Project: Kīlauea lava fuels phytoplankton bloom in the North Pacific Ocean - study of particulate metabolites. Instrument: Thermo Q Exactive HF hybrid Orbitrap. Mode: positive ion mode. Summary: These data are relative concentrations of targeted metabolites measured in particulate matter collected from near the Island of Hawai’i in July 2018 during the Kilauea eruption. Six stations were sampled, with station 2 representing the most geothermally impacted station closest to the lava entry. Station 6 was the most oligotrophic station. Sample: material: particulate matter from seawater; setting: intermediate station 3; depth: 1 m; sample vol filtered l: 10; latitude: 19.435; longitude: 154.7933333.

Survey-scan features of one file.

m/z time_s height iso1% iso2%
156.9907 435 2.0e5 - -
188.5635 435 1.9e5 - -
217.1435 435 9.0e4 - -
102.0259 435 5.8e4 - -
153.1274 435 5.3e4 - -
195.1381 435 3.5e4 - -
197.0202 435 5.2e4 - -
209.0598 436 4.7e4 - -
260.9357 436 3.6e4 - -
178.9908 436 1.1e5 - -
102.0275 437 7.7e4 - -
214.9863 437 4.9e4 - -
222.5919 437 6.1e4 - -
287.1408 437 5.4e4 - -
197.0201 438 4.6e4 - -
646.4015 438 1.1e5 33 -
111.5221 438 5.1e4 - -
166.0645 439 2.3e5 - -
99.0142 439 4.1e4 - -
111.0206 439 5.2e5 - -
197.0199 440 4.2e4 - -
188.5635 440 1.6e5 - -
156.9907 441 1.9e5 - -
94.5460 441 3.1e5 - -
342.2641 441 1.5e5 24 -
126.0056 441 8.6e4 - -
101.7687 442 3.5e4 - -
156.9907 442 2.0e5 - -
191.1067 442 3.7e4 - -
356.2797 442 5.2e4 - -
315.2644 443 6.7e4 - -
303.8839 443 1.2e5 - -
102.0410 443 8.3e4 - -
228.9332 443 4.3e4 - -
690.4274 444 4.5e4 - -
99.0141 444 3.9e4 - -
188.5635 444 2.5e5 - -
156.9907 444 2.0e5 - -
111.0206 444 5.0e5 - -
95.0497 444 3.3e5 - -
216.1959 445 2.3e5 11 -
198.1854 445 5.8e4 - -
274.0898 445 4.1e4 - -
300.1059 445 3.9e4 - -
222.5930 445 6.3e4 - -
197.0201 445 4.7e4 - -
111.5219 445 4.6e4 - -
156.9907 446 2.1e5 - -
102.0274 446 6.9e4 - -
185.1537 446 6.6e4 - -
146.5187 446 4.0e4 - -
180.5746 446 3.6e4 - -
102.0917 447 7.7e4 - -
167.1431 447 4.8e4 - -
156.9907 447 1.7e5 - -
197.0201 448 5.6e4 - -
111.5221 448 4.1e4 - -
102.0917 448 7.2e4 - -
183.0100 448 3.5e4 - -
220.0790 448 9.4e4 - -
101.7688 448 3.6e4 - -
199.5657 449 6.3e4 - -
247.2463 449 3.4e5 - -
260.1135 449 1.3e5 - -
299.2218 449 3.5e4 - -
95.0497 450 3.4e5 - -
99.0142 450 4.0e4 - -
115.9644 450 3.8e4 - -
156.9907 450 2.0e5 - -
295.1506 450 9.1e4 - -
188.5635 451 2.0e5 - -
111.0920 451 8.1e4 - -
303.8840 451 5.2e4 - -
434.2390 451 5.0e4 - -
197.0201 451 4.5e4 - -
111.5216 451 3.8e4 - -
156.9907 451 1.9e5 - -
200.9912 451 5.1e4 - -
439.1942 451 4.7e4 - -
141.9834 452 4.1e4 - -
156.9907 453 2.0e5 - -
197.0201 453 4.5e4 - -
286.1570 453 5.4e4 - -
102.0918 454 8.2e4 - -
99.0142 454 4.2e4 - -
165.0678 454 2.0e5 - -
102.0275 454 7.6e4 - -
194.0595 454 5.4e4 - -
111.5222 454 5.2e4 - -
197.0202 454 5.1e4 - -
468.3436 454 3.6e4 - -
112.0375 455 3.6e4 - -
111.0207 455 4.8e5 - -
329.1739 455 4.7e4 - -
188.5635 456 2.0e5 - -
102.0426 456 4.5e4 - -
202.2167 456 9.5e4 - -
156.9907 457 2.0e5 - -
484.2700 457 1.7e5 32 -
125.0381 457 2.6e5 - -
